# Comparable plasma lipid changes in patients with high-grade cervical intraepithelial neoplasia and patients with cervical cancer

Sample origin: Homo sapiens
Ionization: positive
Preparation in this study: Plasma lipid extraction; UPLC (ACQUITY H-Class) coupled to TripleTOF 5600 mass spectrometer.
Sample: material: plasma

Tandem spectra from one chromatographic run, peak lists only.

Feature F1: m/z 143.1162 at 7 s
143.1163 | 100.0; 101.1077 | 21.1; 84.0822 | 9.4; 101.1105 | 9.4; 101.1048 | 7.1; 59.0620 | 4.6; 82.9987 | 4.6; 101.0040 | 4.6; 101.9505 | 4.6; 102.0946 | 4.6

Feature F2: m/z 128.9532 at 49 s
128.9509 | 100.0; 128.9557 | 50.0; 87.0541 | 15.2; 84.0770 | 9.8; 84.0822 | 9.8; 87.0620 | 9.8; 57.0714 | 4.9; 59.0566 | 4.9; 84.9616 | 4.9; 86.0958 | 4.9

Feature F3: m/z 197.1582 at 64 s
197.1576 | 100.0; 152.9254 | 50.0; 112.0767 | 30.4; 113.0300 | 30.4; 152.9306 | 30.4; 112.0707 | 19.6; 155.0891 | 19.6

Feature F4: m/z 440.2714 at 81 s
440.2771 | 100.0; 440.2711 | 66.8; 198.9906 | 14.5; 311.1234 | 9.3; 423.2297 | 9.3; 71.0862 | 4.7; 88.1106 | 4.7; 309.2570 | 4.7; 423.3199 | 4.7; 423.3751 | 4.7

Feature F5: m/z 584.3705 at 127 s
584.3702 | 100.0; 584.3770 | 71.9; 568.3232 | 10.8; 568.3569 | 10.8; 132.9882 | 5.4

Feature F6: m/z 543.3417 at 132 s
543.3353 | 100.0; 543.3419 | 50.0; 484.2463 | 10.8; 254.2389 | 5.4

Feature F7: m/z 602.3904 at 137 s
544.3298 | 100.0; 544.3496 | 68.2; 602.3863 | 67.7; 544.3167 | 63.7; 544.3430 | 59.3; 544.3562 | 54.4; 602.3967 | 49.6; 544.3035 | 18.1; 544.2540 | 9.3

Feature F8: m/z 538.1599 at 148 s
538.1670 | 100.0; 538.1572 | 73.7; 521.1548 | 17.4; 521.1161 | 13.1; 521.1322 | 13.1; 521.1451 | 13.1; 503.4167 | 8.5; 505.0983 | 8.5; 521.4064 | 8.5

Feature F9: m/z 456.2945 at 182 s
456.2940 | 100.0; 315.2774 | 28.7; 438.2913 | 21.7; 438.2794 | 14.0; 102.1290 | 7.0; 178.0855 | 7.0; 218.0668 | 7.0; 308.0787 | 7.0; 312.3016 | 7.0; 314.2697 | 7.0; 315.2573 | 7.0; 350.8748 | 7.0; 355.2339 | 7.0; 379.1646 | 7.0

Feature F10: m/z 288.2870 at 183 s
288.2874 | 100.0; 271.2644 | 52.6; 271.2574 | 47.4; 271.2714 | 16.0; 159.1357 | 10.3; 271.2342 | 10.3; 59.0610 | 5.2

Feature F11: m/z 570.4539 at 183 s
570.4570 | 100.0; 570.4468 | 52.3; 552.3167 | 14.5; 553.4163 | 9.3; 59.0697 | 4.7; 177.1045 | 4.7; 488.0342 | 4.7; 510.1565 | 4.7; 510.2905 | 4.7; 512.3352 | 4.7; 526.9377 | 4.7

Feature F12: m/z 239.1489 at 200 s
239.1476 | 100.0; 89.0641 | 13.6; 133.0925 | 13.6; 133.0860 | 10.3; 197.1453 | 10.3; 155.0853 | 6.6; 163.0789 | 6.6; 197.0878 | 6.6; 197.1155 | 6.6

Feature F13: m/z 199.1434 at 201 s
158.0127 | 100.0; 158.0073 | 36.6; 98.9752 | 26.3; 199.1420 | 26.3; 199.1460 | 21.1; 111.1197 | 16.0; 157.9718 | 16.0; 157.9807 | 16.0; 180.9740 | 16.0; 69.0695 | 10.3; 98.9639 | 10.3; 157.1011 | 10.3; 157.1277 | 10.3

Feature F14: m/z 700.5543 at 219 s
700.5613 | 100.0; 700.5502 | 58.4; 683.5163 | 4.4; 133.0812 | 2.2

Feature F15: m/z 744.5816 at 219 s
744.5781 | 100.0; 727.5436 | 5.5; 133.0779 | 2.8

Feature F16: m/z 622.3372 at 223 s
622.3310 | 100.0; 622.3451 | 65.2; 622.3380 | 60.3; 104.1044 | 4.9; 516.8821 | 4.9; 517.9555 | 4.9; 537.9559 | 4.9; 562.0403 | 4.9; 562.1039 | 4.9; 562.1710 | 4.9

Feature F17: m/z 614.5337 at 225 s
317.2646 | 100.0; 317.2746 | 66.7; 614.5247 | 57.7; 281.2491 | 49.6; 614.5387 | 49.6; 597.4927 | 33.3; 281.2443 | 25.2; 281.2562 | 25.2; 263.2289 | 16.3; 281.2372 | 16.3; 299.2569 | 16.3

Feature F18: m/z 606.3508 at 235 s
606.3557 | 100.0; 606.3453 | 55.4; 546.3419 | 10.9; 104.1103 | 5.4; 544.1249 | 5.4

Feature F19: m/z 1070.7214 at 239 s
1070.7201 | 100.0; 1070.7292 | 87.3; 622.3406 | 7.5; 907.4547 | 7.5

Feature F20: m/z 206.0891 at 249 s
150.0262 | 100.0; 149.0224 | 60.9; 150.0314 | 55.4; 146.9188 | 38.6; 146.9222 | 33.2; 149.0173 | 27.7; 206.0861 | 22.3; 206.0902 | 22.3; 146.9068 | 10.9; 147.0781 | 10.9

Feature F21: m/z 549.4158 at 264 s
549.4143 | 100.0; 549.4209 | 40.9; 540.8999 | 18.2; 541.3995 | 8.9; 177.1098 | 4.4

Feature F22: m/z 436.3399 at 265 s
436.3461 | 100.0; 391.2789 | 45.7; 436.3372 | 41.6; 149.0192 | 16.7; 391.2929 | 16.7; 391.2985 | 16.7; 419.3613 | 16.7; 149.0244 | 12.7; 377.1196 | 8.2; 391.2621 | 8.2

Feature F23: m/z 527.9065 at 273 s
527.9005 | 100.0; 527.9102 | 82.7; 519.3876 | 21.5; 519.3941 | 13.1; 519.4005 | 13.1; 519.8997 | 13.1; 518.8887 | 8.4; 521.3472 | 8.4; 57.0755 | 4.2

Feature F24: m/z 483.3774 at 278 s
483.3724 | 100.0; 483.3817 | 90.2; 474.8677 | 29.9; 474.8615 | 20.1; 474.8431 | 15.2; 474.8554 | 15.2; 474.8831 | 15.2; 283.1619 | 9.8; 341.3355 | 9.8; 466.3500 | 9.8; 475.3604 | 9.8

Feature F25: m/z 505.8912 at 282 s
505.8946 | 100.0; 505.8882 | 79.9; 497.3633 | 25.0; 497.3696 | 25.0; 497.3822 | 25.0; 497.3916 | 25.0; 497.8959 | 9.8; 57.0820 | 4.9

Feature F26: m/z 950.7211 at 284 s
950.7131 | 100.0; 486.2959 | 4.7; 868.7592 | 4.7

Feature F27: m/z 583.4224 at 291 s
583.4198 | 100.0; 583.4301 | 49.4; 59.0619 | 3.2; 97.1033 | 3.2; 459.7552 | 3.2; 477.9513 | 3.2; 495.3143 | 3.2

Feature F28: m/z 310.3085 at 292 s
310.3044 | 100.0; 293.1897 | 16.8; 84.0848 | 5.4; 293.2889 | 5.4; 295.7573 | 5.4

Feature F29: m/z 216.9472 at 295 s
158.0109 | 100.0; 158.0056 | 64.3; 199.1640 | 27.7; 59.0707 | 17.9; 98.9724 | 17.9; 175.9853 | 17.9; 216.9452 | 17.9

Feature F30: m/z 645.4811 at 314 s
645.4819 | 100.0; 645.4891 | 55.4; 636.9562 | 10.9; 177.1118 | 5.4

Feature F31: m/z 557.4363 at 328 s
557.4379 | 100.0; 548.9109 | 13.7; 129.0904 | 4.4

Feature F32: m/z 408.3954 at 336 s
391.2845 | 100.0; 408.3958 | 60.9; 391.2928 | 50.0; 391.2984 | 27.7; 149.0260 | 22.3; 391.2649 | 22.3; 59.0609 | 16.8; 59.0685 | 16.8; 59.0728 | 10.9; 113.1334 | 10.9; 279.1509 | 10.9; 373.3044 | 10.9

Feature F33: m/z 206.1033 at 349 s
150.0262 | 100.0; 149.0224 | 50.0; 150.0210 | 38.6; 149.0276 | 33.2; 146.9171 | 16.8; 149.0173 | 16.8; 206.1003 | 10.9

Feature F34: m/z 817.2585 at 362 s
817.2446 | 100.0; 817.2526 | 78.9; 817.6445 | 73.7; 817.2688 | 52.6; 817.2324 | 47.4; 817.6283 | 47.4; 817.6525 | 47.4; 817.6606 | 42.3; 817.6162 | 31.4; 817.2890 | 26.3; 817.6081 | 21.1; 817.6687 | 21.1; 817.6808 | 21.1; 817.2001 | 16.0

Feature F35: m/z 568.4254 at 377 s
568.4227 | 100.0; 177.1154 | 10.3; 476.3616 | 10.3; 551.4260 | 10.3; 145.1023 | 5.1

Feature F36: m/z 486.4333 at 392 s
486.4306 | 100.0; 486.4400 | 60.8; 59.0618 | 13.2; 426.3343 | 8.5; 59.0759 | 4.3; 59.0802 | 4.3; 60.0639 | 4.3; 60.0683 | 4.3; 442.9318 | 4.3

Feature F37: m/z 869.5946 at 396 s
869.5975 | 100.0; 869.6058 | 89.4; 869.5850 | 79.4; 184.0737 | 5.0; 807.7737 | 5.0; 809.4490 | 5.0

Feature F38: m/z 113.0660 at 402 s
55.0223 | 100.0; 55.0653 | 100.0; 58.0627 | 100.0; 67.0574 | 100.0; 69.0293 | 100.0; 69.0375 | 100.0; 70.0744 | 100.0; 71.0429 | 100.0; 71.0691 | 100.0; 84.0818 | 100.0; 85.0067 | 100.0; 85.0797 | 100.0

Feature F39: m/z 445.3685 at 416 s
445.3700 | 100.0; 59.0684 | 33.1; 428.3725 | 27.7; 59.0619 | 16.8; 341.0114 | 16.8

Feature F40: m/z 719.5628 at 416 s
719.5654 | 100.0; 184.0641 | 6.5; 465.7698 | 6.5; 605.3816 | 6.5; 615.8696 | 6.5; 615.9292 | 6.5; 631.8627 | 6.5; 644.3328 | 6.5; 657.7869 | 6.5; 657.8630 | 6.5

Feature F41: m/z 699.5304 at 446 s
699.5364 | 100.0; 699.5252 | 84.0; 675.5308 | 21.1; 675.5712 | 16.0; 59.0630 | 10.3; 697.4938 | 10.3

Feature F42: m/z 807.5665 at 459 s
807.5637 | 100.0; 807.5717 | 58.2; 185.0775 | 5.1; 745.5138 | 5.1; 745.6102 | 5.1; 746.6793 | 5.1; 748.4485 | 5.1

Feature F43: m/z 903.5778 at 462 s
903.5872 | 100.0; 903.5745 | 75.9; 903.5660 | 75.3; 626.5286 | 74.1; 886.5651 | 74.1; 626.5216 | 67.5; 886.5356 | 67.5; 626.5039 | 55.4; 626.5110 | 55.4; 886.5482 | 49.4

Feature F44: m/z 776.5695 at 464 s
776.5623 | 100.0; 776.5740 | 61.4; 575.5121 | 8.3

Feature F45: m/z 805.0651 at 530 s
706.5165 | 100.0; 805.0662 | 100.0; 746.4842 | 64.5; 782.5872 | 64.5

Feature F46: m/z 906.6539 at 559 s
848.6240 | 100.0; 848.6034 | 88.7; 906.6547 | 78.5; 848.5911 | 77.4

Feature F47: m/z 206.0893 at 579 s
150.0247 | 100.0; 150.0299 | 43.0; 149.0244 | 38.3; 206.0884 | 33.2; 149.0210 | 23.8; 150.0351 | 23.8; 146.9173 | 14.5; 165.0171 | 9.3; 57.0778 | 4.7; 147.0955 | 4.7; 164.0964 | 4.7; 164.9645 | 4.7; 170.1253 | 4.7; 175.9180 | 4.7

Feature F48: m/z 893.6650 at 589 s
893.6651 | 100.0; 893.6736 | 66.4; 835.5888 | 53.2; 835.6011 | 49.7; 835.6133 | 43.2; 753.6231 | 22.9; 753.5920 | 13.2; 811.5894 | 13.2

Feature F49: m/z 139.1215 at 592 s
139.1236 | 100.0; 139.1186 | 44.6; 97.0729 | 10.9; 56.0493 | 5.4; 69.0391 | 5.4; 69.0532 | 5.4; 75.0251 | 5.4; 96.0677 | 5.4; 97.0409 | 5.4; 97.0492 | 5.4; 97.9882 | 5.4; 98.9809 | 5.4; 98.9880 | 5.4; 121.0365 | 5.4

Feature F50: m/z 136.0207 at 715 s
136.0212 | 100.0; 65.0357 | 4.7; 73.0652 | 4.7; 74.0674 | 4.7; 88.0257 | 4.7; 89.0627 | 4.7; 108.0816 | 4.7; 119.0441 | 4.7; 119.0888 | 4.7; 120.0807 | 4.7

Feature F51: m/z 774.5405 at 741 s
774.6019 | 100.0; 774.5429 | 97.0; 774.5351 | 86.8; 774.5941 | 67.5; 774.5626 | 66.9; 774.5744 | 56.3; 774.6137 | 50.3; 774.6373 | 41.1; 774.5823 | 38.4; 774.6295 | 38.4; 774.4997 | 34.1; 774.6491 | 33.1; 774.5115 | 27.5; 774.6688 | 10.3

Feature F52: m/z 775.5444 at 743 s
775.5457 | 100.0; 775.5378 | 80.4; 226.8085 | 2.7

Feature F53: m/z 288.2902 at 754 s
288.2870 | 100.0; 271.2547 | 47.4; 271.2640 | 47.4; 271.2686 | 33.5; 213.1578 | 14.4; 271.2454 | 9.3; 59.0729 | 4.7; 271.2919 | 4.7

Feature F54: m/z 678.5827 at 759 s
678.5778 | 100.0; 678.5889 | 98.6; 59.0633 | 19.5; 59.0709 | 14.8

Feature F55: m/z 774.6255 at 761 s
774.5475 | 100.0; 774.5396 | 66.2; 774.5318 | 56.6; 774.5200 | 56.2; 774.5986 | 54.3; 774.6183 | 48.7; 774.6262 | 47.6; 774.5829 | 40.1; 774.5593 | 38.9; 774.5908 | 38.5; 774.6340 | 36.1; 774.6537 | 21.7; 774.6616 | 20.3; 774.5043 | 19.3

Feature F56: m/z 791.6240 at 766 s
791.6237 | 100.0; 791.6317 | 94.9; 785.6403 | 12.2

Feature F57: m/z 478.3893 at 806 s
478.3928 | 100.0; 478.3866 | 87.1; 88.1132 | 53.9; 88.1159 | 43.0; 88.1199 | 18.9; 88.1066 | 16.1; 59.0664 | 5.4; 86.0970 | 5.4

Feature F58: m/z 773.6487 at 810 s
773.6398 | 100.0; 773.6555 | 99.6; 184.0759 | 12.1; 632.5878 | 7.8

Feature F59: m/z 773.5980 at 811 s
773.5901 | 100.0; 773.5980 | 95.8; 184.0702 | 13.8; 691.5117 | 13.8

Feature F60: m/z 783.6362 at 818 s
783.6464 | 100.0; 783.6385 | 84.7; 765.6285 | 16.5; 765.6089 | 8.0

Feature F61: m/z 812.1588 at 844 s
812.1693 | 100.0; 812.1613 | 86.3; 812.1532 | 68.2; 788.6619 | 31.4; 809.6547 | 27.0; 787.6584 | 22.6

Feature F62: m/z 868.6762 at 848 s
868.6634 | 100.0; 868.6717 | 85.6; 868.6800 | 82.7; 868.6884 | 74.7; 184.0664 | 2.2

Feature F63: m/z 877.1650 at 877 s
877.1667 | 100.0; 877.1750 | 96.3; 877.1541 | 78.2; 818.7201 | 17.2; 846.6758 | 8.4

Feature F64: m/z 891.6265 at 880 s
891.6254 | 100.0; 891.6381 | 71.3; 856.7250 | 14.0

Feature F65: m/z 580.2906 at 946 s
302.1473 | 100.0; 580.2933 | 92.7; 301.1412 | 66.6; 580.2831 | 63.3; 301.1461 | 58.3; 302.1399 | 58.3; 301.1363 | 54.3; 301.1289 | 29.0; 302.1326 | 24.9; 301.1559 | 20.8

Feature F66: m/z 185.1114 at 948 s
185.1146 | 100.0; 185.1088 | 58.3; 84.0812 | 12.7; 84.0838 | 12.7; 55.0544 | 8.2; 126.0936 | 8.2; 141.9678 | 8.2; 142.9358 | 8.2; 167.9669 | 8.2

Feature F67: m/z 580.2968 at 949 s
580.3001 | 100.0; 580.2899 | 95.6; 301.1412 | 90.0; 301.1363 | 73.6; 302.1473 | 73.6; 302.1375 | 69.6; 302.1326 | 36.8; 301.1290 | 32.8; 302.1571 | 32.8

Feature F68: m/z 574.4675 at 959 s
574.4589 | 100.0; 574.4657 | 73.7; 574.4725 | 67.2; 59.0599 | 19.8; 59.0675 | 16.6; 515.2170 | 6.5

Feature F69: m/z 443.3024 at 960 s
59.0665 | 100.0; 383.2545 | 75.0; 117.1143 | 50.0; 385.1737 | 50.0; 426.3018 | 50.0

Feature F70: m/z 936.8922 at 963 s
936.8977 | 100.0; 833.0414 | 8.3

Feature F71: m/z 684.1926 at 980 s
684.2147 | 100.0; 684.2073 | 94.1; 684.1998 | 72.6; 684.5547 | 71.5; 684.1888 | 66.7; 684.2331 | 38.2; 684.5473 | 38.2; 684.5806 | 38.2; 684.5621 | 32.8; 684.1740 | 28.0; 684.1814 | 28.0; 684.1666 | 27.4; 684.5029 | 16.7; 684.5362 | 16.7

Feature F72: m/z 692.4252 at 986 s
692.4210 | 100.0; 692.4321 | 89.7; 414.2673 | 57.7; 413.2700 | 42.3; 414.2587 | 42.3; 413.2614 | 37.1; 301.1440 | 31.9; 413.2556 | 31.9

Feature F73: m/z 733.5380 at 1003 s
733.5312 | 100.0; 733.5427 | 69.6; 733.5580 | 59.8; 733.5045 | 35.3; 733.5198 | 30.4; 733.5734 | 25.5; 733.4279 | 19.6; 733.6766 | 19.6; 733.2404 | 14.7; 733.3552 | 9.8; 733.9254 | 9.8

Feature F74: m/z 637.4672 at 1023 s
637.4802 | 100.0; 637.4516 | 89.7; 637.4623 | 89.7; 637.3054 | 85.3; 637.4730 | 85.3; 637.5158 | 85.3; 637.3125 | 70.6; 637.4944 | 64.7; 637.4873 | 60.3; 637.5229 | 50.0; 637.5336 | 50.0; 637.3232 | 45.6; 637.5015 | 39.7; 637.5479 | 39.7

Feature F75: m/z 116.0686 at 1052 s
74.0978 | 100.0; 72.0831 | 6.6

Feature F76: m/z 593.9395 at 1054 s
593.9440 | 100.0; 533.8746 | 11.5; 536.2145 | 11.5

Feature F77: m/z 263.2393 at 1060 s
263.2377 | 100.0; 132.1391 | 86.1; 104.9901 | 55.6; 104.9944 | 55.6; 132.1342 | 55.6

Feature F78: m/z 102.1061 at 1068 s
60.0466 | 100.0; 60.0860 | 69.1; 74.0966 | 41.8; 74.0990 | 40.0; 58.0694 | 22.1; 72.0806 | 17.7

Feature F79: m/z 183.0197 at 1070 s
141.9962 | 100.0; 183.0212 | 75.0; 141.9911 | 54.9; 124.9709 | 50.0; 124.9678 | 45.1; 141.9995 | 40.2; 165.9986 | 34.8; 124.9646 | 29.9; 141.9659 | 20.1

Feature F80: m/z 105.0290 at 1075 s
105.0263 | 100.0; 105.0307 | 84.9; 62.0592 | 5.1; 62.0670 | 5.1; 62.9808 | 5.1; 62.9898 | 5.1; 77.0394 | 5.1; 81.0309 | 5.1

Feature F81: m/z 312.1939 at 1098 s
295.2584 | 100.0; 263.2417 | 83.6; 295.2632 | 67.2; 263.2279 | 50.8; 263.2371 | 50.8; 163.1471 | 32.8; 245.2332 | 32.8; 295.2487 | 32.8; 74.0965 | 16.4

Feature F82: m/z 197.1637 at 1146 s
155.0781 | 100.0; 113.0402 | 64.5; 152.9232 | 64.5; 155.1168 | 64.5; 197.1610 | 64.5; 80.9455 | 32.3

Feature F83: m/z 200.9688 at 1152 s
142.0349 | 100.0; 142.0316 | 50.8; 142.0383 | 44.3; 98.9738 | 39.4; 159.1158 | 16.4

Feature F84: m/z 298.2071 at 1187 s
256.9666 | 100.0; 266.2535 | 100.0; 298.2061 | 100.0; 248.2385 | 75.7; 256.9599 | 75.7; 84.0900 | 48.8; 266.2397 | 48.8; 281.1773 | 48.8; 282.0569 | 48.8

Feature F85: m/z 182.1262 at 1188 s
182.1295 | 100.0; 182.1238 | 51.3; 141.0061 | 30.8; 98.9765 | 25.6; 140.0030 | 20.5; 123.0921 | 15.4
